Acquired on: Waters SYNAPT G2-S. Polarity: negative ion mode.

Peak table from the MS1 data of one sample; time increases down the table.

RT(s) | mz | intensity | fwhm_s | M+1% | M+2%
59 | 325.018 | 1.8e3 | 3 | - | -
59 | 347.026 | 1.5e3 | 3 | - | -
59 | 287.042 | 1.4e3 | 7 | - | -
59 | 384.982 | 1.3e3 | 3 | - | -
59 | 292.959 | 9.6e2 | 10 | - | -
59 | 245.013 | 7.8e2 | 3 | - | -
59 | 477.127 | 7.7e2 | 7 | - | -
59 | 338.050 | 7.4e2 | 7 | - | -
59 | 219.992 | 7.2e2 | 7 | - | -
59 | 575.094 | 6.3e2 | 4 | - | -
59 | 409.000 | 2.6e2 | 15 | - | -
59 | 554.138 | 2.6e2 | 4 | - | -
59 | 230.957 | 1.8e2 | 5 | - | -
60 | 419.120 | 1.7e3 | 5 | 10 | -
60 | 173.093 | 1.4e3 | 4 | - | -
60 | 250.040 | 1.1e3 | 3 | - | -
60 | 216.099 | 1.0e3 | 5 | - | -
60 | 222.044 | 4.3e2 | 6 | - | -
60 | 308.932 | 2.6e2 | 14 | - | -
60 | 340.992 | 2.3e2 | 11 | - | -
60 | 199.941 | 1.9e2 | 9 | - | -
60 | 218.907 | 1.7e2 | 7 | - | -
61 | 170.046 | 2.1e3 | 4 | - | -
61 | 144.067 | 1.6e3 | 4 | - | -
61 | 187.073 | 1.5e3 | 4 | - | -
61 | 395.074 | 1.4e3 | 4 | - | -
61 | 611.046 | 1.3e3 | 4 | 33 | -
61 | 102.056 | 8.8e2 | 4 | - | -
61 | 141.019 | 7.7e2 | 6 | - | -
61 | 689.085 | 4.9e2 | 3 | - | -
61 | 100.076 | 4.6e2 | 6 | - | -
61 | 355.032 | 3.7e2 | 4 | - | -
62 | 455.087 | 1.8e3 | 6 | - | -
62 | 233.013 | 1.1e3 | 3 | - | -
62 | 168.981 | 1.0e3 | 6 | - | -
62 | 720.141 | 7.4e2 | 3 | - | -
62 | 570.119 | 4.9e2 | 4 | - | -
62 | 517.085 | 3.7e2 | 9 | - | -
62 | 171.041 | 3.7e2 | 4 | - | -
62 | 518.058 | 3.6e2 | 4 | - | -
